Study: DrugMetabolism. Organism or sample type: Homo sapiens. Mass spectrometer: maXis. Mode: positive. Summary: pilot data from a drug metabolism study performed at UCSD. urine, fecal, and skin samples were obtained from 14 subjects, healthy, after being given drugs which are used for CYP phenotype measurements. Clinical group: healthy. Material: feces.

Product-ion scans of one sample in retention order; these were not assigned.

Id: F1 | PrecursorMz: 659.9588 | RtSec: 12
idx	M/Z	norm. int.
1	651.0320	100.0
2	622.0244	79.7
3	568.9005	56.3
4	443.4164	54.7
5	525.2885	46.9
6	577.8541	46.9
7	518.0772	45.3
8	538.0435	45.3
9	596.6382	45.3
10	526.9246	43.7
11	490.1779	40.6
12	515.1750	39.1
13	210.9699	37.5
14	371.1001	37.5
$$$$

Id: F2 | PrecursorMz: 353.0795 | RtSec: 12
idx	M/Z	norm. int.
1	353.0800	100.0
2	263.0683	11.2
3	327.9823	10.0
4	351.2128	10.0
5	211.1370	9.7
6	309.9921	9.4
7	274.9122	8.5
8	170.0333	7.9
9	351.1400	7.6
10	289.0456	7.3
11	222.8826	6.9
12	264.0729	6.9
13	272.0674	6.9
14	333.9648	6.9
$$$$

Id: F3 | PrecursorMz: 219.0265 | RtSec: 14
idx	M/Z	norm. int.
1	219.0275	100.0
2	200.0414	28.8
3	209.0510	18.8
4	174.9753	17.9
5	158.0860	12.5
6	159.0613	12.5
7	208.0396	12.5
8	191.0408	10.9
9	138.0522	10.5
10	183.0746	10.5
11	152.0382	9.3
12	155.9853	8.9
13	177.9686	8.9
14	194.9900	8.9
$$$$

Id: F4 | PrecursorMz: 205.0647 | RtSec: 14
idx	M/Z	norm. int.
1	205.0624	100.0
2	203.0519	96.1
3	185.0384	33.2
4	183.0471	27.6
5	123.0748	23.8
6	192.0459	19.3
7	153.0363	18.2
8	195.0486	17.7
9	159.0034	16.0
10	193.0517	16.0
11	126.0513	14.4
12	175.0618	14.4
13	168.0625	11.1
14	109.0199	10.5
$$$$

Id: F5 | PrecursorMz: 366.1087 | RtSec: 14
idx	M/Z	norm. int.
1	203.0527	100.0
2	187.0551	22.9
3	193.0551	18.1
4	185.0436	12.8
5	290.0669	11.8
6	243.0937	11.3
7	272.0749	11.1
8	200.0478	10.4
9	189.0668	8.7
10	145.0551	8.5
11	247.0404	8.2
12	249.0695	8.2
13	364.0958	7.2
14	230.0802	7.0
$$$$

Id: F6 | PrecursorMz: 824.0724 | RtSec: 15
idx	M/Z	norm. int.
1	203.0521	100.0
2	644.0142	86.2
3	204.0554	13.4
4	645.0054	8.7
5	481.1630	4.9
6	527.1611	4.2
7	528.1642	3.4
8	643.1070	3.4
9	559.1025	3.2
10	365.1133	3.0
11	362.0956	2.8
12	434.1122	2.7
13	488.0901	2.7
14	554.5809	2.7
$$$$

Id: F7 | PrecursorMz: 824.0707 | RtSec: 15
idx	M/Z	norm. int.
1	203.0518	100.0
2	644.0096	46.4
3	645.0107	12.0
4	204.0542	5.6
5	353.0896	4.4
6	527.1589	4.1
7	605.1811	3.2
8	528.1598	2.7
9	479.5380	2.6
10	611.1874	2.4
11	199.1476	2.3
12	460.0511	2.3
13	365.0846	2.1
14	365.1144	2.1
$$$$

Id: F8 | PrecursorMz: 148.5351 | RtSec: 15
idx	M/Z	norm. int.
1	130.0836	100.0
2	105.0335	97.7
3	127.0336	86.7
4	128.0220	68.9
5	136.0190	66.6
6	130.0510	53.3
7	111.9681	51.1
8	112.0450	46.7
9	133.0284	46.7
10	84.9553	40.0
$$$$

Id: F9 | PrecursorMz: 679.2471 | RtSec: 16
idx	M/Z	norm. int.
1	365.1364	100.0
2	337.1063	63.0
3	366.1358	20.9
4	338.1200	11.8
5	336.9997	5.7
6	353.0878	5.6
7	381.9982	5.6
8	401.0753	5.1
9	336.0919	4.8
10	367.1512	4.8
11	524.1589	4.5
12	525.0948	4.3
13	161.0266	4.1
14	441.0611	4.1
$$$$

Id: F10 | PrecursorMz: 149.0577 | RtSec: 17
idx	M/Z	norm. int.
1	149.0578	100.0
2	105.0308	10.5
3	119.0157	2.4
4	102.9781	2.1
5	143.0002	1.8
6	90.9430	1.6
7	125.9595	1.5
8	128.0166	1.4
9	139.0148	1.2
$$$$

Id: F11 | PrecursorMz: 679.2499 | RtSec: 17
idx	M/Z	norm. int.
1	365.1356	100.0
2	337.1032	36.6
3	366.1367	29.7
4	338.1107	13.8
5	382.9608	6.0
6	366.1738	5.0
7	507.6022	5.0
8	593.1477	4.9
9	407.1600	4.4
10	338.0715	4.2
11	494.9477	4.2
12	339.1028	4.1
13	383.9684	4.1
14	448.8444	3.9
$$$$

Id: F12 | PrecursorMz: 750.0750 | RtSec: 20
idx	M/Z	norm. int.
1	129.0504	100.0
2	644.0035	21.0
3	130.0503	14.2
4	481.4875	8.9
5	631.5488	7.8
6	567.4427	7.0
7	225.0714	6.2
8	187.0236	5.5
9	569.1177	5.5
10	602.1426	5.1
11	275.0729	4.9
12	559.0815	4.7
13	645.0327	4.7
14	155.0318	4.5
$$$$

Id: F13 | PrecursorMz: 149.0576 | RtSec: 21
idx	M/Z	norm. int.
1	149.0587	100.0
2	105.0316	11.0
3	127.0239	3.4
4	106.0346	2.5
5	130.0844	2.2
$$$$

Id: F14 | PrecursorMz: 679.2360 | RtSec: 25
idx	M/Z	norm. int.
1	365.1352	100.0
2	337.1057	70.6
3	366.1419	34.7
4	414.9704	9.0
5	338.0613	7.1
6	590.8981	6.9
7	432.0286	6.7
8	515.4271	6.2
9	149.0506	5.9
10	477.5779	5.9
11	528.8044	5.9
12	615.4454	5.7
13	198.9648	5.0
14	337.1541	5.0
$$$$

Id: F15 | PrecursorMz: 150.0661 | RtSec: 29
idx	M/Z	norm. int.
1	105.0299	100.0
2	150.0636	100.0
3	84.9559	22.7
4	132.0026	22.7
5	128.9847	19.3
$$$$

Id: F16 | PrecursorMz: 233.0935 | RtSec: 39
idx	M/Z	norm. int.
1	105.0294	100.0
2	185.9651	50.9
3	177.0677	41.8
4	215.0886	40.0
5	210.9811	38.2
6	200.9801	32.7
7	208.9455	30.9
8	213.0431	29.1
$$$$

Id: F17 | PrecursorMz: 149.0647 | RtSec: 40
idx	M/Z	norm. int.
1	105.0309	100.0
2	112.9514	28.6
3	126.0299	28.6
4	84.9540	17.3
$$$$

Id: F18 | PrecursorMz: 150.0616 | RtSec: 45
idx	M/Z	norm. int.
1	105.0297	100.0
2	150.0607	81.0
3	132.0076	27.3
4	89.0572	20.4
5	113.0123	15.9
6	122.0151	12.9
$$$$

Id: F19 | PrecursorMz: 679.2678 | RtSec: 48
idx	M/Z	norm. int.
1	365.1368	100.0
2	337.1017	50.5
3	338.1091	23.9
4	366.1436	17.3
5	445.0616	8.7
6	618.9189	6.2
7	366.1831	6.0
8	163.0758	5.8
9	243.1040	5.6
10	600.8904	5.6
11	494.8127	5.2
12	499.5402	5.0
13	677.0513	5.0
14	434.4552	4.6
$$$$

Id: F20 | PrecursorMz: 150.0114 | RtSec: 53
idx	M/Z	norm. int.
1	105.0274	100.0
2	106.0330	45.4
$$$$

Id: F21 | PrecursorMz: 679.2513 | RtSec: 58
idx	M/Z	norm. int.
1	365.1366	100.0
2	337.1061	50.1
3	366.1379	17.3
4	342.0008	5.8
5	558.4891	5.1
6	403.0112	4.6
7	587.4307	4.6
8	265.1474	4.2
9	602.0136	4.0
10	546.7849	3.8
11	360.0175	3.6
12	565.3868	3.6
13	673.7673	3.5
14	371.9616	3.3
$$$$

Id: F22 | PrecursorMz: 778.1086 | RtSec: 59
idx	M/Z	norm. int.
1	157.0814	100.0
2	158.0811	15.9
3	157.0551	15.6
4	585.3419	9.5
5	556.8951	8.9
6	569.9186	7.9
7	337.0986	7.3
8	420.5150	7.3
9	581.2718	7.3
10	622.4003	7.3
11	717.3009	7.3
12	159.0839	6.7
13	417.0689	6.3
14	641.9056	6.3
$$$$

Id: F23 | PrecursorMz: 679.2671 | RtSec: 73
idx	M/Z	norm. int.
1	365.1352	100.0
2	337.1057	61.8
3	366.1406	27.2
4	338.1145	14.9
5	446.9483	10.7
6	584.8147	9.9
7	588.1990	9.9
8	534.7615	8.6
9	469.8969	8.1
10	541.4112	7.9
11	472.8798	6.3
12	459.2102	6.0
13	569.8166	5.5
14	626.7695	5.5
$$$$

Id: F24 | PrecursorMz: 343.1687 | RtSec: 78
idx	M/Z	norm. int.
1	163.0735	100.0
2	105.0342	18.3
3	164.0713	11.9
4	268.9605	7.6
5	341.1405	7.6
6	211.1694	7.3
7	165.1609	7.0
8	301.0979	7.0
9	246.0862	6.7
10	341.2557	6.7
11	120.0293	6.4
12	106.0167	5.8
13	248.9526	5.8
14	85.0940	5.5
$$$$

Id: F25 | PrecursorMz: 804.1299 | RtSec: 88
idx	M/Z	norm. int.
1	183.0986	100.0
2	644.0038	29.5
3	184.1015	13.7
4	647.4874	6.3
5	650.9573	5.8
6	520.4791	5.4
7	651.0707	5.4
8	423.4913	5.3
9	652.3350	5.1
10	622.0535	4.9
11	645.0106	4.2
12	189.0422	4.0
13	508.7901	4.0
14	672.8378	3.9
$$$$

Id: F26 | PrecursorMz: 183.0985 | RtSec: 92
idx	M/Z	norm. int.
1	183.0986	100.0
2	159.9674	34.0
3	141.9590	18.8
4	152.0609	4.6
5	165.0940	4.6
6	116.9221	4.1
7	124.9497	3.5
8	90.9433	3.2
9	171.9025	3.0
10	141.0874	2.8
$$$$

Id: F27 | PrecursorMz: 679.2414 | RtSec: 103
idx	M/Z	norm. int.
1	365.1357	100.0
2	337.1055	54.8
3	366.1381	31.5
4	533.1229	5.4
5	556.9661	4.8
6	225.9059	4.4
7	623.0541	4.4
8	463.8482	4.2
9	422.9901	4.0
10	339.1123	3.3
11	339.1898	3.3
12	544.1173	3.3
$$$$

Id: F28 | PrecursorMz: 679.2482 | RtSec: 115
idx	M/Z	norm. int.
1	365.1359	100.0
2	337.1021	36.1
3	366.1395	19.2
4	622.0270	10.8
5	367.1390	6.6
6	338.1063	6.2
7	474.4983	6.0
8	529.9048	5.5
9	366.1043	4.6
10	580.7978	4.6
11	635.1512	4.2
12	602.9622	4.0
13	366.1866	3.8
14	498.8645	3.5
$$$$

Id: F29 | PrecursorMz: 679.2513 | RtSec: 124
idx	M/Z	norm. int.
1	365.1375	100.0
2	337.1017	32.9
3	366.1400	14.2
4	622.0443	8.5
5	364.9256	7.8
6	622.5665	6.7
7	365.0898	5.9
8	544.0287	5.7
9	602.0489	5.1
10	465.6585	4.6
11	549.9359	4.6
12	170.0537	4.5
13	537.9814	4.1
14	558.0887	4.0
$$$$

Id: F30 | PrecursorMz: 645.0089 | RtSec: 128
idx	M/Z	norm. int.
1	334.0952	100.0
2	337.1034	80.0
3	643.1051	78.0
4	524.9339	64.0
5	407.4275	60.0
6	338.0015	58.0
7	482.9947	56.0
8	454.9655	54.0
9	300.9254	52.0
10	516.5342	50.0
11	582.1690	50.0
12	149.0575	48.0
13	331.7505	48.0
14	583.9550	44.0
$$$$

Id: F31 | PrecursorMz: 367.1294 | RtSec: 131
idx	M/Z	norm. int.
1	365.1375	100.0
2	321.1266	28.6
3	277.0966	4.7
4	333.9098	3.7
5	323.1273	3.4
6	191.1465	3.2
7	243.1003	3.2
8	333.0850	2.9
9	268.9575	2.6
10	233.0686	2.5
11	329.0985	2.5
12	251.0774	2.3
13	223.0281	2.2
14	247.9974	2.2
$$$$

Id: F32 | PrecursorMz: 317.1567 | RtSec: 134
idx	M/Z	norm. int.
1	149.0584	100.0
2	317.1589	18.7
3	150.0649	15.9
4	105.0286	6.7
5	127.0073	3.6
6	279.0172	3.6
7	224.0433	3.3
8	141.0863	3.0
9	297.1839	2.9
10	238.9290	2.7
11	301.0760	2.5
12	259.1190	2.4
13	148.8715	2.3
14	213.0446	2.3
$$$$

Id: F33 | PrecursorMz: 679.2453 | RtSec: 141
idx	M/Z	norm. int.
1	365.1344	100.0
2	337.1057	65.7
3	366.1432	33.1
4	338.1054	8.1
5	492.0801	6.3
6	337.1444	5.3
7	622.0183	5.1
8	320.0118	4.8
9	391.0941	4.4
10	337.0630	4.2
11	419.1131	4.2
12	237.1467	3.9
13	263.0595	3.7
14	367.1385	3.6
$$$$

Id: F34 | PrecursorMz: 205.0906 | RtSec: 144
idx	M/Z	norm. int.
1	205.0898	100.0
2	169.0740	8.7
3	174.0713	7.3
4	162.0890	6.8
5	187.0972	6.5
6	141.0877	6.2
7	149.0983	5.9
8	181.0817	5.6
9	189.1089	5.1
10	181.0088	4.8
11	186.1109	4.8
$$$$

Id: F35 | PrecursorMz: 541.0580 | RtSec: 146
idx	M/Z	norm. int.
1	271.0327	100.0
2	156.0138	30.0
3	272.0366	16.4
4	325.0976	9.9
5	273.0218	9.4
6	293.0090	9.4
7	199.0680	8.9
8	296.0526	8.9
9	298.9987	8.9
10	329.0546	7.5
11	337.1057	7.5
12	294.0161	7.2
13	211.1222	7.0
14	338.1010	7.0
$$$$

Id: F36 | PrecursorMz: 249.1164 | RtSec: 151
idx	M/Z	norm. int.
1	249.1137	100.0
2	174.0701	14.2
3	231.1079	12.4
4	187.0782	10.9
5	167.0706	8.7
6	218.0996	7.1
7	161.0014	6.7
8	145.0987	6.2
9	188.0825	6.2
10	233.0732	6.2
11	205.0898	6.0
12	216.0804	6.0
13	219.1121	5.8
14	232.0803	5.8
$$$$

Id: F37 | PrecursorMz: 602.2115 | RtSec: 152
idx	M/Z	norm. int.
1	249.1131	100.0
2	250.1175	84.6
3	267.1207	82.7
4	468.6637	53.9
5	426.1209	37.5
6	377.2306	31.7
7	251.1205	30.8
8	521.2043	30.8
9	521.6221	28.9
10	445.5112	27.9
11	602.2193	27.9
12	397.1628	26.9
13	431.1421	26.9
14	448.1471	26.9
$$$$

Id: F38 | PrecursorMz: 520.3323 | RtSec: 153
idx	M/Z	norm. int.
1	520.3386	100.0
2	337.1026	89.2
3	503.3018	74.8
4	89.0533	63.1
5	133.0853	62.2
6	265.1668	54.1
7	504.3102	51.4
8	327.0759	30.6
9	390.0831	30.6
10	471.4496	29.7
11	381.3867	28.8
12	181.0453	27.0
13	267.1998	26.1
14	305.0613	25.2
$$$$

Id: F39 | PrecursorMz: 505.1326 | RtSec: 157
idx	M/Z	norm. int.
1	505.1352	100.0
2	334.0794	11.0
3	337.1087	11.0
4	276.0111	9.8
5	423.0957	9.5
6	431.0511	9.2
7	231.0631	8.6
8	235.9777	8.6
9	339.0357	8.6
10	459.0502	8.6
11	295.1702	7.6
12	395.1589	7.6
13	338.0982	7.3
14	440.0900	7.3
$$$$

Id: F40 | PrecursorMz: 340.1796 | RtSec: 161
idx	M/Z	norm. int.
1	338.1084	100.0
2	340.1789	54.7
3	163.0750	19.3
4	337.1053	9.4
5	257.0536	3.9
6	181.0467	3.6
7	294.9935	3.3
8	325.0902	3.1
9	124.9345	3.0
10	87.0427	2.7
11	181.0854	2.7
12	317.0916	2.7
13	267.1626	2.4
$$$$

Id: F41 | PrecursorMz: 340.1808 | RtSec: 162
idx	M/Z	norm. int.
1	338.1097	100.0
2	340.1787	27.6
3	163.0755	17.6
4	105.0302	6.2
5	283.0282	4.0
6	308.1084	3.9
7	268.0279	3.8
8	84.9552	3.6
9	254.0611	3.5
10	304.9596	3.5
11	248.0316	3.4
12	315.0406	3.2
13	289.0836	2.7
14	268.0756	2.6
$$$$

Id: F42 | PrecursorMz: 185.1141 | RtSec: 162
idx	M/Z	norm. int.
1	185.1129	100.0
2	163.1103	23.3
3	76.0262	13.5
4	127.0885	12.9
5	79.0175	9.0
6	175.0196	7.9
7	155.0352	7.3
8	159.9629	7.3
9	172.0395	7.3
10	181.1269	7.3
11	100.0711	7.0
12	102.9663	7.0
13	127.0646	6.7
14	131.9711	6.2
$$$$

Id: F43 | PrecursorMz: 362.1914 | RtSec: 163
idx	M/Z	norm. int.
1	362.1915	100.0
2	360.1812	5.5
3	163.0865	5.1
4	188.0990	3.8
5	360.2836	3.2
6	277.0855	2.9
7	337.6726	2.8
8	307.9877	2.6
9	297.7042	2.5
10	149.0584	2.4
11	133.0786	2.2
12	243.1006	2.2
13	301.9915	2.2
14	306.7687	2.2
$$$$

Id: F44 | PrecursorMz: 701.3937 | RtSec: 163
idx	M/Z	norm. int.
1	701.3896	100.0
2	644.0141	32.8
3	407.0549	6.9
4	363.7235	4.2
5	337.1111	4.1
6	573.8099	4.0
7	84.0797	3.7
8	323.8290	3.5
9	543.5104	3.5
10	559.7744	3.4
11	645.0183	3.4
12	203.0558	3.2
13	359.0041	3.1
14	295.9427	3.0
$$$$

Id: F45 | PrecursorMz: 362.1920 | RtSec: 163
idx	M/Z	norm. int.
1	362.1902	100.0
2	360.1844	9.1
3	163.0756	8.9
4	271.1051	6.2
5	182.1163	6.0
6	133.0270	5.4
7	206.0864	5.4
8	205.0837	5.2
9	330.0508	5.2
10	189.0997	4.8
11	196.9880	4.8
12	300.9557	4.6
13	304.1230	4.6
14	319.0953	4.6
$$$$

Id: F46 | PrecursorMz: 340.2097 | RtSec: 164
idx	M/Z	norm. int.
1	338.1089	100.0
2	89.0541	10.8
3	337.0993	9.2
4	338.0692	6.6
5	326.1052	5.6
6	261.0473	5.4
7	139.1276	5.3
8	160.0727	5.1
9	124.0722	5.0
10	105.0310	4.8
11	177.1111	4.5
12	280.7448	4.4
13	227.0592	4.1
14	278.0789	4.1
$$$$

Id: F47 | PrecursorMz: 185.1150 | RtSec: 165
idx	M/Z	norm. int.
1	185.1162	100.0
2	163.1141	13.8
3	84.9587	11.2
4	181.9557	10.9
5	163.9397	10.5
6	172.9668	8.2
7	123.9433	7.9
8	137.0726	7.6
9	153.0472	7.6
10	166.0930	6.6
11	97.9645	5.9
12	182.9574	5.6
13	153.0158	5.3
14	164.1034	5.3
$$$$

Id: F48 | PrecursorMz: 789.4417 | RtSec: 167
idx	M/Z	norm. int.
1	789.4467	100.0
2	606.2010	9.8
3	248.0149	9.0
4	336.9998	8.0
5	403.1414	7.0
6	666.3124	7.0
7	395.0970	6.8
8	182.0516	6.5
9	265.1151	6.5
10	514.0427	6.5
11	525.1016	6.5
12	424.2706	6.3
13	625.9388	6.3
14	184.9941	6.0
$$$$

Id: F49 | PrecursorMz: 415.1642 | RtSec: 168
idx	M/Z	norm. int.
1	415.1634	100.0
2	245.0699	46.0
3	263.0799	43.1
4	227.0558	34.0
5	413.2094	17.9
6	209.0463	12.3
7	320.1822	8.3
8	220.9695	7.9
9	283.0227	7.9
10	264.0885	7.3
11	171.0319	6.9
12	247.0437	6.9
13	149.0592	6.5
14	226.1127	5.4
$$$$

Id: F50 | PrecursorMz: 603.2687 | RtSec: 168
idx	M/Z	norm. int.
1	415.1617	100.0
2	416.1657	16.9
3	337.1066	13.1
4	227.0594	12.9
5	263.0786	7.8
6	245.0687	7.2
7	433.1716	6.8
8	569.2107	5.6
9	216.1299	4.5
10	299.0229	4.1
11	416.9904	4.0
12	406.0659	3.9
13	263.0564	3.7
14	283.1698	3.7
$$$$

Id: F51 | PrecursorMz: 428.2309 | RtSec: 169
idx	M/Z	norm. int.
1	428.2330	100.0
2	133.0838	6.8
3	417.2468	4.7
4	391.1402	4.4
5	296.0330	3.3
6	426.2262	2.9
7	177.0528	2.8
8	188.1009	2.8
9	290.0138	2.7
10	313.1649	2.6
11	389.9999	2.6
12	243.0314	2.3
13	403.2054	2.3
14	382.1927	2.2
$$$$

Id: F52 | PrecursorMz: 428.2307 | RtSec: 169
idx	M/Z	norm. int.
1	428.2325	100.0
2	425.7272	10.1
3	420.0279	9.7
4	163.0683	9.4
5	188.1087	9.2
6	246.0112	8.2
7	385.8835	7.2
8	397.9933	7.0
9	364.1010	6.0
10	365.0887	6.0
11	235.0707	5.8
12	408.0649	5.8
13	131.0081	5.6
14	342.0100	5.6
$$$$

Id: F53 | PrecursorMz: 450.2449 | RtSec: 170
idx	M/Z	norm. int.
1	450.2438	100.0
2	447.7362	10.0
3	439.2568	4.9
4	133.0842	4.2
5	89.0539	3.9
6	210.1216	2.8
7	447.2403	2.7
8	232.1292	2.5
9	166.0908	2.2
10	144.0709	2.0
11	255.1486	1.9
12	322.9460	1.7
13	439.7705	1.7
14	276.9226	1.6
$$$$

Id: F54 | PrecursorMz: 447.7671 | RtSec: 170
idx	M/Z	norm. int.
1	133.0833	100.0
2	262.1174	60.6
3	210.1134	59.1
4	287.0474	59.1
5	254.1481	52.1
6	439.7513	52.1
7	105.0244	46.5
8	446.2141	42.2
9	241.1302	39.4
10	392.0767	39.4
11	395.1720	38.0
12	409.0600	36.6
13	271.0894	35.2
14	153.0824	33.8
$$$$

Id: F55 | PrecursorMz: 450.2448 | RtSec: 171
idx	M/Z	norm. int.
1	450.2442	100.0
2	89.0564	26.7
3	447.7276	12.8
4	407.0605	8.5
5	448.2510	8.3
6	155.0983	8.0
7	254.1454	8.0
8	355.7933	8.0
9	370.1551	8.0
10	429.4619	7.5
11	155.0164	7.2
12	319.1209	7.2
13	279.1216	6.9
14	425.2162	6.9
$$$$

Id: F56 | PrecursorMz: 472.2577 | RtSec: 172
idx	M/Z	norm. int.
1	472.2566	100.0
2	133.0831	4.7
3	89.0553	4.1
4	469.2390	3.2
5	254.1427	2.7
6	259.0760	2.3
7	469.7453	2.3
8	470.2502	2.2
9	423.2602	2.0
10	279.1393	1.9
11	400.0815	1.9
12	155.1006	1.8
13	188.1043	1.8
14	214.9647	1.8
$$$$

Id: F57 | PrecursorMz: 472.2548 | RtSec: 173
idx	M/Z	norm. int.
1	472.2599	100.0
2	177.1101	23.1
3	133.0738	15.9
4	146.0931	15.1
5	89.0538	14.0
6	124.0787	11.6
7	155.0998	10.7
8	221.1412	9.0
9	144.0795	8.7
10	305.1124	7.4
11	227.0794	7.2
12	240.1059	6.8
13	208.1269	6.5
14	265.1508	6.5
$$$$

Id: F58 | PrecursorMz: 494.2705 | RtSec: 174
idx	M/Z	norm. int.
1	494.2707	100.0
2	491.7648	11.8
3	491.2657	7.3
4	483.2806	6.3
5	337.1017	5.0
6	89.0529	3.8
7	105.0290	3.8
8	492.2762	3.6
9	327.1205	3.5
10	221.1408	3.3
11	133.0846	3.2
12	298.9235	2.9
13	166.0888	2.8
14	313.0844	2.7
$$$$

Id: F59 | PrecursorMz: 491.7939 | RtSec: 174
idx	M/Z	norm. int.
1	89.0557	100.0
2	177.1074	74.2
3	337.1017	69.7
4	199.1243	47.2
5	344.7697	47.2
6	188.1010	40.5
7	222.8688	36.0
8	292.1015	36.0
9	239.1238	34.8
10	305.1565	33.7
11	400.0372	33.7
12	455.9862	33.7
13	232.1272	32.6
14	489.2390	32.6
$$$$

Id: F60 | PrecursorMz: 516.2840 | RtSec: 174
idx	M/Z	norm. int.
1	516.2823	100.0
2	505.2971	7.3
3	513.7759	6.4
4	514.2816	6.4
5	513.2674	4.0
6	133.0822	3.5
7	398.9812	2.7
8	320.2049	2.7
9	179.1129	2.5
10	474.9948	2.1
11	166.0910	2.0
12	431.1311	2.0
13	493.1619	2.0
14	122.0592	2.0
$$$$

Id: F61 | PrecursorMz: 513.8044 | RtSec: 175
idx	M/Z	norm. int.
1	233.0788	100.0
2	144.0741	66.7
3	210.1149	57.5
4	188.1071	56.7
5	177.1122	40.8
6	299.1775	39.2
7	409.0791	35.8
8	89.0558	34.2
9	305.1294	25.8
10	196.9786	23.3
11	367.1500	23.3
12	437.1476	23.3
13	189.0428	22.5
14	133.0818	21.7
$$$$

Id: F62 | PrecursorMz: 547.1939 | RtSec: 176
idx	M/Z	norm. int.
1	337.1049	100.0
2	338.1079	18.3
3	233.0779	11.6
$$$$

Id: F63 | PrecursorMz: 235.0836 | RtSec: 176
idx	M/Z	norm. int.
1	233.0792	100.0
2	235.0842	91.8
3	213.9188	7.9
4	149.0557	7.6
5	206.1104	6.5
6	105.0297	5.7
$$$$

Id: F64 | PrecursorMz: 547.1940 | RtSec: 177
idx	M/Z	norm. int.
1	337.1045	100.0
2	338.1071	20.8
3	233.0778	11.1
4	339.1146	4.3
5	234.0792	2.6
6	188.1002	2.5
$$$$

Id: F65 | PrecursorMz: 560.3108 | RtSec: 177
idx	M/Z	norm. int.
1	560.3115	100.0
2	557.3023	8.4
3	557.8214	6.6
4	337.1098	5.2
5	188.0991	4.7
6	247.1099	4.4
7	144.0720	4.3
8	549.8292	3.1
9	232.1357	3.0
10	558.3098	3.0
11	512.2405	2.8
12	89.0556	2.6
13	302.0604	2.6
14	210.1142	2.4
$$$$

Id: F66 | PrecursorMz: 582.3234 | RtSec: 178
idx	M/Z	norm. int.
1	582.3232	100.0
2	571.8381	8.6
3	188.1026	7.4
4	133.0850	7.1
5	571.3329	6.0
6	580.3697	5.0
7	89.0577	4.9
8	579.8311	4.9
9	353.0057	3.9
10	337.0995	3.7
11	513.0372	3.7
12	487.5299	3.6
13	572.2979	3.6
14	379.9259	3.5
$$$$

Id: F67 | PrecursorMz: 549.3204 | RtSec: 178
idx	M/Z	norm. int.
1	337.1042	100.0
2	338.1063	37.4
3	233.0770	18.5
4	177.1204	5.4
5	133.0804	4.4
6	405.0230	4.4
7	339.1096	4.2
8	144.0758	3.9
9	207.0676	3.9
10	234.0845	3.9
11	547.1844	3.8
12	383.1780	3.6
13	395.9306	3.6
14	477.0091	3.5
$$$$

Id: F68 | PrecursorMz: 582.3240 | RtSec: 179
idx	M/Z	norm. int.
1	582.3237	100.0
2	133.0839	29.2
3	89.0551	17.3
4	146.0934	12.4
5	221.1358	12.1
6	177.1125	11.0
7	579.3075	9.5
8	571.8487	8.1
9	412.0734	7.4
10	265.1677	7.2
11	417.0565	6.0
12	125.0842	5.8
13	198.0179	5.7
14	393.2206	5.7
$$$$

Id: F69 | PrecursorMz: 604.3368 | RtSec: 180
idx	M/Z	norm. int.
1	604.3348	100.0
2	602.3707	10.9
3	177.1115	8.6
4	601.3179	5.7
5	471.1178	5.5
6	254.1447	4.9
7	461.1496	4.6
8	602.3260	4.4
9	489.0583	4.2
10	593.3409	3.6
11	549.1070	3.3
12	438.0916	3.2
13	489.7086	3.2
14	510.9534	3.2
$$$$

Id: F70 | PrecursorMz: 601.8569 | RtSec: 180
idx	M/Z	norm. int.
1	133.0853	100.0
2	89.0540	51.7
3	155.0915	40.7
4	518.9468	35.6
5	199.1280	34.7
6	144.0727	33.9
7	289.0747	31.3
8	277.1875	30.5
9	287.1907	28.0
10	589.5938	28.0
11	177.1126	24.6
12	447.5302	22.9
13	532.0031	22.9
14	188.1083	22.0
$$$$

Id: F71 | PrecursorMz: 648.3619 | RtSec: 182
idx	M/Z	norm. int.
1	337.1060	100.0
2	648.3601	20.3
3	338.1087	19.0
4	646.3832	3.2
5	365.1363	2.5
$$$$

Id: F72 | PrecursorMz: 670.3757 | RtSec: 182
idx	M/Z	norm. int.
1	670.3722	100.0
2	668.3964	19.4
3	667.8868	19.1
4	575.2037	14.1
5	354.2009	12.8
6	399.0732	12.2
7	393.1079	11.9
8	597.8383	11.6
9	481.9482	11.2
10	538.3121	11.2
11	338.1093	10.6
12	631.1340	10.6
13	659.9020	10.6
14	208.1082	10.3
$$$$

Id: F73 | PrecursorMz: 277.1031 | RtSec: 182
idx	M/Z	norm. int.
1	277.1064	100.0
2	217.0305	12.2
3	224.0868	10.9
4	254.0340	9.9
5	258.1781	9.3
6	197.0031	7.9
7	237.0841	7.9
8	179.1020	7.6
9	254.9474	7.6
10	181.9953	7.3
11	235.0871	7.3
12	186.0334	6.6
13	192.0718	6.6
14	133.0316	6.0
$$$$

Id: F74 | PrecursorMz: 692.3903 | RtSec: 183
idx	M/Z	norm. int.
1	692.3867	100.0
2	562.0728	15.0
3	409.1200	14.0
4	438.1212	12.7
5	405.2432	11.5
6	688.7764	10.8
7	399.2091	10.5
8	689.8977	9.6
9	491.1142	9.2
10	568.9233	9.2
11	688.8664	9.2
12	131.0815	8.9
13	343.1197	8.9
14	378.1024	8.9
$$$$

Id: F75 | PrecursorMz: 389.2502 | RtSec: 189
idx	M/Z	norm. int.
1	389.2479	100.0
2	129.0652	9.3
3	285.1769	9.3
4	368.9563	8.7
5	307.9810	8.5
6	365.8278	8.5
7	341.3590	8.2
8	161.9882	6.1
9	227.0572	6.1
10	285.9718	6.1
11	327.1658	6.1
12	371.0819	6.1
13	230.9770	5.8
14	149.0567	5.6
$$$$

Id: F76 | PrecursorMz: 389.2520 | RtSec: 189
idx	M/Z	norm. int.
1	389.2488	100.0
2	110.0597	11.0
3	221.0795	7.9
4	95.0789	7.7
5	288.0197	7.4
6	241.0875	7.2
7	276.0680	6.9
8	339.9723	6.4
9	346.0858	6.4
10	349.0022	6.4
11	371.0783	6.4
12	193.0044	6.1
13	326.9494	6.1
14	370.0942	6.1
$$$$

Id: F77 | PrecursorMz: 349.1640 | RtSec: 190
idx	M/Z	norm. int.
1	349.1624	100.0
2	347.1905	17.1
3	277.0603	14.3
4	246.9637	10.9
5	216.0315	10.3
6	285.1817	10.0
7	295.2292	9.3
8	347.0971	9.3
9	149.0307	9.0
10	265.1465	9.0
11	295.0871	9.0
12	336.0648	8.1
13	323.7112	7.8
14	347.1378	7.8
$$$$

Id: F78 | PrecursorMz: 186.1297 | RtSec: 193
idx	M/Z	norm. int.
1	163.1132	100.0
2	186.1305	18.0
3	145.1044	15.4
4	181.1319	12.2
5	127.0902	9.9
6	146.1093	6.0
7	181.9514	5.5
8	164.1145	5.3
9	163.0811	5.1
10	128.0905	4.7
11	126.9571	4.6
12	128.9446	4.2
13	176.0408	4.2
14	113.9637	3.9
$$$$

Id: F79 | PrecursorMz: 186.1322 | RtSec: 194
idx	M/Z	norm. int.
1	163.1140	100.0
2	181.1258	65.0
3	145.1042	28.0
4	127.0871	12.5
5	182.1344	8.2
6	123.9450	6.5
7	149.0223	6.5
8	165.1099	6.3
9	133.0276	6.0
10	159.9662	5.5
11	164.1184	5.5
12	168.0929	5.3
13	135.0856	5.1
14	177.1128	5.1
$$$$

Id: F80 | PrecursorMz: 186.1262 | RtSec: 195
idx	M/Z	norm. int.
1	163.1160	100.0
2	181.1242	17.5
3	127.0875	14.2
4	145.1020	11.5
5	186.1297	10.0
6	182.1345	8.2
7	145.0428	7.2
8	111.1129	7.0
9	164.0662	6.7
10	75.0211	6.5
11	118.0699	6.2
12	181.9483	6.0
13	100.0635	5.7
14	135.9427	5.7
$$$$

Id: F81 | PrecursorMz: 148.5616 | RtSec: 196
idx	M/Z	norm. int.
1	105.0266	100.0
2	105.0444	58.4
$$$$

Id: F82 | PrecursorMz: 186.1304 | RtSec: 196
idx	M/Z	norm. int.
1	163.1127	100.0
2	181.1252	24.4
3	145.1013	24.2
4	186.1315	21.7
5	127.0911	18.6
6	75.0105	9.3
7	143.9231	7.5
8	81.0635	7.3
9	163.9310	7.3
10	150.0615	6.4
11	157.9814	6.2
12	137.0589	6.0
13	173.0597	5.8
14	93.0320	5.5
$$$$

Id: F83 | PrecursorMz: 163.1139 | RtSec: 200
idx	M/Z	norm. int.
1	105.0303	100.0
2	163.1125	73.0
3	140.0569	50.9
4	149.0603	39.3
5	128.0508	38.0
6	137.0533	38.0
7	160.0622	34.3
8	155.0453	19.6
9	151.0681	19.0
10	104.9965	17.8
11	138.0547	17.2
12	119.0397	14.1
13	113.9588	12.9
14	144.9942	12.3
$$$$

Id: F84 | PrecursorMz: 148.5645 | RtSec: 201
idx	M/Z	norm. int.
1	105.0315	100.0
2	129.9326	47.2
3	130.9965	41.4
4	108.9038	30.0
$$$$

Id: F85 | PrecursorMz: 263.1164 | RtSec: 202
idx	M/Z	norm. int.
1	261.1098	100.0
2	263.1172	35.6
3	196.9567	5.8
4	191.0583	4.8
5	111.0780	4.6
6	172.9498	4.6
7	246.1477	4.6
8	237.0848	4.4
9	239.8851	4.4
10	209.0640	4.2
11	170.0125	3.8
12	197.0499	3.8
13	197.9503	3.8
14	226.9415	3.8
$$$$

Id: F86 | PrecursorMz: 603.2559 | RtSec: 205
idx	M/Z	norm. int.
1	365.1350	100.0
2	366.1412	22.2
3	261.1135	12.8
4	367.1409	3.4
5	296.1022	3.3
6	440.2277	3.2
7	451.1844	3.1
8	409.0483	3.0
9	351.2003	2.6
10	580.0152	2.6
11	342.1057	2.4
12	359.8817	2.3
13	124.0787	2.2
14	555.5539	2.2
$$$$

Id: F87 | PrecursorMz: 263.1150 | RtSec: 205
idx	M/Z	norm. int.
1	261.1094	100.0
2	263.1176	37.0
3	166.9965	5.3
4	191.0236	5.3
5	238.9991	4.7
6	135.1209	4.5
7	172.9550	4.2
8	235.0337	4.0
9	243.0675	4.0
10	169.1003	3.2
11	207.0280	3.1
12	244.0548	3.1
13	252.0251	3.1
14	140.0736	2.9
$$$$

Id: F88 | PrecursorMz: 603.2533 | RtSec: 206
idx	M/Z	norm. int.
1	365.1350	100.0
2	261.1058	24.0
3	366.1359	20.9
4	337.1067	8.4
5	600.2364	5.8
6	262.1129	4.9
7	367.1525	3.8
8	367.1698	3.7
9	255.1648	3.1
10	343.9509	3.1
11	329.0257	2.9
12	296.1028	2.8
13	564.5029	2.8
14	585.0993	2.8
$$$$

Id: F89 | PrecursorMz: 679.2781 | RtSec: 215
idx	M/Z	norm. int.
1	365.1370	100.0
2	337.1048	45.7
3	367.1105	28.6
4	338.1158	21.7
5	366.1469	16.0
6	368.1319	7.4
7	522.5047	7.1
8	365.0880	5.8
9	313.1593	5.2
10	447.2071	4.9
11	538.2889	4.6
12	126.9449	4.4
13	586.1074	4.2
14	266.8662	3.9
$$$$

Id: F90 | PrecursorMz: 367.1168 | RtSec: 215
idx	M/Z	norm. int.
1	365.1362	100.0
2	367.1144	10.9
3	365.1979	4.0
4	193.0959	3.6
5	195.0981	3.2
6	236.0326	3.1
7	309.0900	3.0
8	146.9777	2.6
9	243.0960	2.6
10	217.1166	2.5
11	123.0407	2.4
12	149.0602	2.3
13	202.1140	2.3
14	322.1829	2.3
$$$$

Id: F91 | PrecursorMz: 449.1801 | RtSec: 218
idx	M/Z	norm. int.
1	449.1775	100.0
2	407.0637	11.4
3	389.0533	6.1
4	447.2635	5.9
5	438.0189	5.0
6	222.0836	4.8
7	375.8824	4.8
8	132.9852	4.7
9	162.9922	4.7
10	168.0710	4.7
11	291.0371	4.7
12	386.9901	4.7
13	338.1142	4.3
14	404.9185	4.3
$$$$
